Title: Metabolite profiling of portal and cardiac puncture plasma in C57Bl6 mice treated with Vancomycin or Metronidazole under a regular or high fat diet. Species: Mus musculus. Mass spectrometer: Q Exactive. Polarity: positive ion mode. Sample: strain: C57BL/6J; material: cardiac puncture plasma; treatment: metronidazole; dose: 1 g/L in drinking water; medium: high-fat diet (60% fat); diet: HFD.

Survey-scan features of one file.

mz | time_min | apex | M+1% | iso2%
640.059 | 6.98 | 1.8e5 | - | -
150.127 | 6.98 | 1.9e6 | 13 | -
608.381 | 6.98 | 6.2e5 | - | -
160.012 | 6.98 | 2.1e5 | - | -
234.156 | 6.99 | 1.3e6 | - | -
693.403 | 6.99 | 4.3e5 | - | -
346.704 | 6.99 | 3.3e5 | - | -
73.084 | 6.99 | 2.7e5 | - | -
697.355 | 7.00 | 8.0e5 | 36 | -
261.129 | 7.00 | 2.7e5 | - | -
391.281 | 7.00 | 2.6e5 | - | -
362.017 | 7.00 | 2.3e5 | - | -
102.127 | 7.01 | 2.7e6 | - | -
692.400 | 7.01 | 1.0e6 | - | -
198.184 | 7.01 | 5.0e5 | - | -
355.217 | 7.01 | 4.6e5 | 44 | -
167.153 | 7.02 | 2.4e5 | - | -
158.963 | 7.02 | 1.9e5 | - | -
273.252 | 7.02 | 1.8e5 | - | -
185.164 | 7.02 | 8.0e5 | 17 | -
75.099 | 7.02 | 7.8e5 | - | -
146.164 | 7.02 | 3.4e5 | - | -
100.075 | 7.02 | 2.1e5 | - | -
344.277 | 7.02 | 2.1e5 | - | -
139.122 | 7.02 | 1.9e5 | - | -
132.101 | 7.03 | 8.8e5 | - | -
217.103 | 7.03 | 3.7e5 | - | -
151.096 | 7.03 | 3.3e5 | - | -
145.169 | 7.03 | 2.0e5 | - | -
87.055 | 7.03 | 1.9e5 | - | -
90.976 | 7.04 | 5.6e5 | - | -
239.147 | 7.04 | 2.2e5 | - | -
100.111 | 7.04 | 2.1e5 | - | -
173.077 | 7.04 | 5.1e5 | - | -
90.091 | 7.05 | 4.0e5 | - | -
182.984 | 7.05 | 1.9e5 | - | -
158.963 | 7.05 | 1.8e5 | - | -
116.081 | 7.05 | 6.6e5 | 5 | -
101.070 | 7.05 | 8.3e5 | 4 | -
143.153 | 7.05 | 3.4e5 | - | -
111.055 | 7.05 | 2.4e5 | - | -
160.107 | 7.06 | 7.7e5 | 7 | 3
116.081 | 7.07 | 6.2e5 | - | -
130.086 | 7.07 | 1.5e6 | - | -
192.158 | 7.07 | 1.1e6 | 10 | -
146.979 | 7.07 | 3.1e5 | - | -
780.544 | 7.08 | 2.1e5 | 47 | -
140.999 | 7.08 | 2.5e5 | - | -
244.051 | 7.09 | 2.0e5 | - | -
329.140 | 7.10 | 3.6e5 | 18 | -
312.038 | 7.10 | 2.9e5 | 14 | -
133.098 | 7.10 | 2.5e5 | - | -
173.127 | 7.10 | 1.7e5 | - | -
397.127 | 7.10 | 1.9e5 | 18 | -
482.216 | 7.10 | 1.8e5 | 20 | -
237.085 | 7.11 | 3.9e5 | 17 | -
118.097 | 7.11 | 3.5e5 | - | -
116.143 | 7.11 | 2.1e5 | - | -
150.057 | 7.13 | 2.1e6 | - | -
75.099 | 7.14 | 1.1e6 | 3 | -
133.031 | 7.14 | 8.2e5 | - | -
799.661 | 7.16 | 1.0e6 | - | -
652.406 | 7.16 | 3.9e5 | 30 | 9
189.086 | 7.16 | 3.4e5 | 12 | -
797.646 | 7.16 | 1.8e5 | 53 | -
130.086 | 7.16 | 2.4e6 | 6 | -
133.031 | 7.16 | 2.4e6 | - | -
783.630 | 7.16 | 7.2e5 | 53 | -
114.091 | 7.17 | 4.4e5 | - | -
377.230 | 7.17 | 1.2e6 | 34 | -
736.426 | 7.17 | 7.3e5 | 37 | 11
104.052 | 7.18 | 1.0e6 | 5 | 5
166.052 | 7.18 | 9.7e5 | 6 | -
170.024 | 7.18 | 3.2e5 | - | -
771.630 | 7.18 | 3.1e5 | - | -
368.717 | 7.18 | 3.1e5 | 39 | -
194.021 | 7.18 | 1.1e6 | - | -
151.061 | 7.18 | 1.1e6 | 1 | 4
152.053 | 7.18 | 9.5e5 | 5 | -
75.099 | 7.18 | 7.4e5 | - | -
302.194 | 7.18 | 3.2e5 | 16 | -
188.034 | 7.19 | 2.2e5 | - | -
344.226 | 7.19 | 2.0e5 | - | -
779.596 | 7.19 | 1.7e5 | 52 | -
773.646 | 7.19 | 7.9e5 | - | -
316.246 | 7.19 | 2.3e5 | 21 | -
102.054 | 7.19 | 1.8e5 | - | -
757.614 | 7.20 | 9.8e5 | 56 | -
114.091 | 7.20 | 6.5e5 | - | -
158.099 | 7.20 | 3.9e5 | 11 | 4
273.088 | 7.20 | 3.3e5 | 12 | -
759.630 | 7.21 | 1.5e6 | 49 | -
781.612 | 7.21 | 2.5e5 | 47 | -
774.649 | 7.21 | 3.7e5 | - | -
192.158 | 7.22 | 3.1e5 | - | -
147.076 | 7.22 | 4.0e5 | - | -
745.615 | 7.22 | 2.3e5 | 44 | -
761.636 | 7.22 | 1.7e5 | - | -
176.065 | 7.23 | 2.4e6 | 6 | -
727.567 | 7.23 | 5.3e5 | 46 | -
329.140 | 7.23 | 2.4e5 | 8 | -
312.038 | 7.24 | 2.6e5 | 7 | -
214.084 | 7.24 | 2.0e5 | - | -
133.104 | 7.24 | 2.5e6 | 8 | -
729.584 | 7.24 | 1.7e6 | 48 | -
753.580 | 7.24 | 5.0e5 | 47 | -
751.565 | 7.25 | 3.3e5 | - | -
75.099 | 7.26 | 6.8e5 | - | -
717.584 | 7.27 | 3.4e5 | 45 | -
135.101 | 7.27 | 2.2e5 | - | -
116.106 | 7.27 | 4.6e5 | - | -
123.091 | 7.28 | 1.0e6 | 8 | -
78.171 | 7.29 | 5.3e5 | - | -
314.230 | 7.29 | 3.4e5 | 20 | -
130.108 | 7.29 | 2.6e5 | - | -
173.200 | 7.29 | 2.1e5 | - | -
165.113 | 7.29 | 1.8e5 | 8 | -
78.284 | 7.30 | 3.6e5 | - | -
78.283 | 7.30 | 2.4e5 | - | -
245.221 | 7.30 | 2.4e5 | 16 | -
236.163 | 7.30 | 2.4e5 | 17 | -
443.295 | 7.30 | 1.9e5 | 21 | -
114.091 | 7.31 | 1.6e6 | 6 | -
78.173 | 7.31 | 9.5e5 | - | -
78.172 | 7.31 | 7.0e5 | - | -
184.072 | 7.31 | 6.2e5 | - | -
726.052 | 7.31 | 2.6e5 | - | -
741.523 | 7.31 | 2.0e5 | 49 | 22
90.976 | 7.32 | 7.1e5 | - | -
78.283 | 7.32 | 2.3e5 | - | -
696.432 | 7.32 | 2.0e5 | 40 | -
719.564 | 7.33 | 2.6e5 | 55 | -
357.233 | 7.33 | 2.5e5 | 41 | -
399.243 | 7.33 | 1.4e6 | 38 | -
780.451 | 7.33 | 3.2e5 | 36 | -
390.730 | 7.33 | 2.1e5 | 35 | -
689.553 | 7.34 | 1.7e6 | 45 | 10
171.184 | 7.34 | 3.6e5 | - | -
98.096 | 7.34 | 1.8e5 | - | -
675.537 | 7.35 | 4.4e5 | 42 | 10
401.721 | 7.36 | 3.3e5 | 43 | -
785.406 | 7.36 | 2.3e5 | 48 | -
791.521 | 7.36 | 2.3e5 | 63 | -
723.535 | 7.36 | 1.3e6 | 53 | -
711.534 | 7.36 | 1.2e6 | 42 | 11
793.537 | 7.36 | 6.9e5 | 46 | 13
779.521 | 7.36 | 2.3e5 | - | -
242.924 | 7.37 | 1.9e5 | - | -
765.506 | 7.37 | 2.2e5 | 41 | -
697.519 | 7.38 | 7.2e5 | 54 | 12
310.199 | 7.38 | 2.3e5 | - | -
232.114 | 7.39 | 4.6e5 | - | -
635.373 | 7.39 | 2.2e5 | - | -
122.080 | 7.39 | 2.0e5 | - | -
295.940 | 7.39 | 1.1e6 | - | -
349.163 | 7.39 | 2.2e5 | - | -
668.864 | 7.40 | 1.4e6 | - | -
669.366 | 7.40 | 4.2e5 | - | -
600.878 | 7.40 | 3.9e5 | - | -
226.928 | 7.40 | 3.5e5 | - | -
364.928 | 7.40 | 8.6e5 | - | -
226.935 | 7.40 | 8.3e5 | - | -
771.345 | 7.40 | 7.3e5 | 143 | -
296.941 | 7.40 | 4.4e5 | - | -
85.648 | 7.40 | 2.3e5 | - | -
216.921 | 7.40 | 1.9e5 | - | -
78.092 | 7.40 | 1.9e5 | - | -
736.851 | 7.40 | 2.3e6 | - | -
737.352 | 7.40 | 6.2e5 | - | -
105.042 | 7.40 | 6.0e5 | - | -
70.540 | 7.40 | 4.0e5 | - | -
78.094 | 7.40 | 3.2e5 | - | -
70.539 | 7.40 | 2.2e5 | - | -
304.057 | 7.40 | 1.9e5 | - | -
236.070 | 7.41 | 1.6e6 | 15 | -
135.002 | 7.41 | 1.0e6 | - | -
160.967 | 7.41 | 6.6e5 | - | -
185.114 | 7.41 | 4.2e5 | - | -
270.975 | 7.41 | 3.7e5 | - | -
92.980 | 7.41 | 6.0e5 | - | -
160.012 | 7.41 | 1.8e5 | - | -
202.179 | 7.42 | 6.5e5 | - | -
703.358 | 7.42 | 5.7e5 | - | -
101.003 | 7.42 | 2.6e5 | - | -
363.927 | 7.43 | 2.5e6 | - | -
737.853 | 7.43 | 3.4e5 | - | -
430.941 | 7.43 | 2.5e5 | - | -
132.002 | 7.44 | 1.8e6 | 4 | -
157.083 | 7.44 | 2.5e5 | - | -
669.866 | 7.44 | 2.3e5 | - | -
229.957 | 7.44 | 1.8e5 | - | -
277.096 | 7.44 | 2.3e5 | - | -
362.904 | 7.44 | 2.3e5 | - | -
199.989 | 7.45 | 3.3e5 | - | -
630.442 | 7.45 | 3.6e5 | - | -
608.461 | 7.45 | 2.5e5 | - | -
698.427 | 7.45 | 1.8e5 | - | -
321.085 | 7.47 | 3.6e5 | - | -
343.067 | 7.47 | 3.0e5 | - | -
631.445 | 7.47 | 2.5e5 | - | -
261.129 | 7.47 | 2.3e5 | - | -
104.106 | 7.47 | 1.3e6 | - | -
145.169 | 7.47 | 1.7e5 | - | -
299.104 | 7.48 | 8.6e5 | 15 | -
118.085 | 7.48 | 8.5e5 | - | -
217.103 | 7.48 | 6.4e5 | - | -
164.067 | 7.48 | 2.7e5 | - | -
286.199 | 7.48 | 2.0e5 | - | -
104.106 | 7.48 | 1.5e6 | - | -
100.075 | 7.48 | 1.8e5 | - | -
173.077 | 7.49 | 8.1e5 | - | -
118.122 | 7.49 | 3.9e5 | - | -
103.086 | 7.49 | 2.6e5 | - | -
628.426 | 7.49 | 2.0e5 | - | -
145.108 | 7.49 | 1.1e6 | 8 | -
104.106 | 7.51 | 2.4e6 | - | -
130.085 | 7.51 | 5.6e5 | - | -
433.997 | 7.52 | 6.2e5 | 8 | -
80.130 | 7.52 | 5.7e5 | - | -
501.984 | 7.52 | 4.4e5 | 11 | -
143.153 | 7.52 | 3.8e5 | - | -
103.130 | 7.52 | 3.1e5 | - | -
142.085 | 7.52 | 5.0e5 | - | -
379.246 | 7.52 | 3.3e5 | 49 | -
423.734 | 7.52 | 2.5e5 | 43 | -
569.970 | 7.52 | 1.8e5 | 19 | -
421.256 | 7.53 | 1.1e6 | 41 | -
366.010 | 7.53 | 5.8e5 | 9 | -
222.147 | 7.53 | 3.8e5 | - | -
437.083 | 7.53 | 3.0e5 | 17 | -
230.036 | 7.53 | 1.5e6 | - | -
369.096 | 7.53 | 1.4e6 | 10 | 1
505.070 | 7.53 | 2.0e5 | - | -
573.056 | 7.53 | 1.9e5 | - | -
580.430 | 7.54 | 9.0e5 | 37 | -
602.412 | 7.54 | 5.1e5 | 35 | -
261.142 | 7.54 | 4.3e5 | 14 | -
301.109 | 7.54 | 9.0e5 | 11 | -
440.169 | 7.54 | 3.0e5 | 16 | -
141.065 | 7.55 | 2.8e6 | 7 | -
572.367 | 7.55 | 5.5e5 | - | -
309.159 | 7.55 | 4.9e5 | 14 | -
174.123 | 7.55 | 4.8e5 | 9 | -
123.055 | 7.55 | 3.3e5 | - | -
178.023 | 7.55 | 1.9e5 | - | -
377.146 | 7.55 | 5.7e5 | 14 | -
125.129 | 7.55 | 5.6e5 | - | -
238.086 | 7.55 | 3.9e5 | 6 | -
448.219 | 7.55 | 2.5e5 | 17 | -
306.073 | 7.56 | 7.0e5 | - | -
758.562 | 7.56 | 2.7e5 | 46 | -
130.085 | 7.56 | 1.1e6 | 8 | -
550.384 | 7.56 | 4.7e5 | 25 | -
592.333 | 7.56 | 4.0e5 | 37 | -
786.593 | 7.56 | 3.1e5 | 46 | 28
127.086 | 7.57 | 2.7e5 | - | -
570.351 | 7.57 | 8.9e5 | 36 | -
578.414 | 7.57 | 3.7e5 | 31 | -
81.134 | 7.57 | 1.8e5 | - | -
590.318 | 7.58 | 2.4e6 | - | -
658.304 | 7.58 | 4.2e5 | 32 | -
132.101 | 7.58 | 1.1e6 | - | -
118.122 | 7.59 | 1.3e6 | 7 | -
74.097 | 7.59 | 2.1e5 | - | -
148.096 | 7.59 | 1.2e6 | 8 | -
591.321 | 7.59 | 8.5e5 | - | -
140.999 | 7.59 | 2.8e5 | - | -
118.064 | 7.59 | 1.9e5 | - | -
151.096 | 7.60 | 3.0e5 | - | -
402.169 | 7.60 | 8.5e5 | 15 | -
470.157 | 7.60 | 3.2e5 | 17 | -
380.187 | 7.61 | 2.4e6 | 16 | -
144.981 | 7.61 | 5.1e5 | 3 | -
100.111 | 7.61 | 1.7e5 | - | -
132.101 | 7.61 | 1.8e6 | 6 | -
260.184 | 7.61 | 9.9e5 | 14 | -
548.369 | 7.61 | 7.0e5 | 39 | -
574.380 | 7.62 | 7.1e5 | 30 | -
614.335 | 7.62 | 4.5e5 | 32 | 8
173.020 | 7.62 | 3.0e5 | - | -
130.122 | 7.62 | 4.8e5 | - | -
139.122 | 7.62 | 2.1e5 | - | -
245.074 | 7.63 | 5.5e5 | 12 | -
88.112 | 7.63 | 2.0e5 | - | -
634.304 | 7.63 | 5.7e5 | 38 | 11
232.916 | 7.63 | 1.8e5 | - | -
239.147 | 7.64 | 1.9e5 | 12 | -
142.947 | 7.64 | 1.2e6 | - | -
164.929 | 7.64 | 7.4e5 | - | -
171.185 | 7.64 | 4.7e5 | 17 | -
195.122 | 7.64 | 4.4e5 | - | -
400.107 | 7.64 | 2.3e5 | - | -
162.075 | 7.65 | 2.4e6 | 7 | -
612.319 | 7.65 | 2.6e5 | 34 | -
146.979 | 7.65 | 2.6e5 | - | -
173.200 | 7.65 | 2.2e5 | - | -
560.364 | 7.65 | 2.1e5 | 29 | -
206.039 | 7.65 | 2.0e5 | - | -
128.106 | 7.65 | 4.8e5 | 11 | -
396.161 | 7.65 | 1.9e5 | - | -
242.924 | 7.66 | 8.6e5 | - | -
180.903 | 7.66 | 5.5e5 | - | -
572.366 | 7.66 | 4.3e5 | 30 | -
650.278 | 7.66 | 3.1e5 | 29 | -
144.065 | 7.66 | 2.8e5 | 5 | -
584.289 | 7.66 | 2.2e5 | 39 | -
104.070 | 7.66 | 2.0e5 | - | -
628.293 | 7.66 | 2.7e5 | 28 | -
174.937 | 7.66 | 2.7e5 | - | -
590.355 | 7.66 | 2.4e5 | 35 | -
401.259 | 7.66 | 2.1e5 | 51 | -
538.384 | 7.66 | 1.9e6 | 30 | 6
550.384 | 7.66 | 1.7e6 | 31 | -
158.921 | 7.66 | 7.9e5 | - | -
443.269 | 7.66 | 5.3e5 | 42 | -
510.353 | 7.66 | 2.7e5 | 27 | -
72.080 | 7.66 | 1.8e5 | - | -
258.897 | 7.67 | 1.5e6 | 4 | 13
196.877 | 7.67 | 9.5e5 | - | -
106.950 | 7.67 | 6.6e5 | - | -
233.077 | 7.67 | 4.1e5 | 13 | 8
189.051 | 7.67 | 3.7e5 | - | -
608.307 | 7.67 | 2.3e5 | 47 | -
342.858 | 7.67 | 4.4e5 | - | -
576.338 | 7.68 | 7.0e5 | 33 | 8
588.338 | 7.68 | 6.2e5 | 34 | -
426.819 | 7.68 | 4.6e5 | - | -
644.268 | 7.68 | 4.2e5 | 30 | -
123.927 | 7.68 | 3.8e5 | - | -
453.734 | 7.68 | 3.5e5 | 52 | -
280.837 | 7.68 | 3.0e5 | - | -
364.798 | 7.68 | 2.2e5 | - | -
480.342 | 7.68 | 2.2e5 | 35 | -
174.895 | 7.68 | 1.7e6 | - | -
464.199 | 7.68 | 3.8e5 | 61 | -
176.893 | 7.68 | 2.5e5 | - | -
277.103 | 7.68 | 2.0e5 | - | -
594.740 | 7.68 | 1.7e5 | - | -
212.850 | 7.69 | 2.2e6 | - | -
296.811 | 7.69 | 4.9e5 | - | -
214.849 | 7.69 | 4.9e5 | - | -
510.781 | 7.69 | 3.7e5 | - | -
358.832 | 7.69 | 1.5e6 | - | -
444.791 | 7.69 | 5.6e5 | - | -
610.713 | 7.70 | 5.1e5 | - | -
546.724 | 7.70 | 4.0e5 | - | -
696.672 | 7.70 | 2.2e5 | - | -
710.647 | 7.70 | 6.0e5 | 7 | 67
360.830 | 7.70 | 4.9e5 | - | -
380.771 | 7.70 | 4.1e5 | - | -
612.711 | 7.70 | 2.9e5 | - | -
774.210 | 7.70 | 2.1e5 | - | -
374.806 | 7.71 | 2.4e6 | 4 | 36
442.793 | 7.71 | 1.5e6 | - | -
252.044 | 7.71 | 9.3e5 | 12 | -
294.841 | 7.71 | 8.5e5 | - | -
626.687 | 7.71 | 8.3e5 | - | -
628.685 | 7.71 | 5.2e5 | 18 | 35
690.250 | 7.71 | 5.0e5 | 42 | -
694.673 | 7.71 | 3.8e5 | - | -
210.881 | 7.71 | 3.8e5 | - | -
778.633 | 7.71 | 2.9e5 | - | -
796.606 | 7.71 | 2.8e5 | - | -
462.763 | 7.71 | 2.7e5 | - | -
780.632 | 7.71 | 2.1e5 | - | -
166.950 | 7.71 | 1.9e5 | - | -
526.754 | 7.71 | 1.3e6 | 9 | 42
126.920 | 7.71 | 4.3e5 | - | -
794.608 | 7.71 | 3.4e5 | - | -
560.289 | 7.71 | 8.5e5 | 39 | -
586.324 | 7.71 | 5.6e5 | 28 | -
79.989 | 7.72 | 3.5e5 | - | -
549.372 | 7.72 | 2.5e5 | - | -
642.252 | 7.72 | 1.8e6 | 34 | 17
726.212 | 7.72 | 6.5e5 | 35 | 27
506.356 | 7.72 | 2.2e5 | - | -
120.065 | 7.73 | 2.0e6 | - | -
730.244 | 7.73 | 1.9e6 | 30 | 22
618.252 | 7.73 | 7.3e5 | 24 | 25
715.272 | 7.73 | 2.0e5 | 62 | -
702.212 | 7.73 | 2.0e5 | - | -
104.103 | 7.73 | 2.0e5 | - | -
798.230 | 7.73 | 1.9e5 | - | -
548.369 | 7.73 | 7.3e5 | - | -
254.159 | 7.73 | 2.6e5 | - | -
363.897 | 7.74 | 3.8e5 | - | -
207.206 | 7.74 | 2.4e5 | - | -
86.096 | 7.74 | 1.5e6 | - | -
630.309 | 7.74 | 9.5e5 | 37 | 14
714.269 | 7.74 | 4.8e5 | - | -
750.210 | 7.74 | 3.2e5 | 51 | 15
131.090 | 7.74 | 2.8e5 | - | -
666.252 | 7.75 | 1.3e6 | 27 | -
584.307 | 7.75 | 9.1e5 | 41 | -
184.072 | 7.75 | 4.9e5 | - | -
279.937 | 7.75 | 5.1e5 | - | -
261.926 | 7.75 | 3.9e5 | - | -
644.269 | 7.76 | 9.6e5 | 35 | -
223.971 | 7.76 | 6.7e5 | - | -
330.109 | 7.76 | 2.9e5 | - | -
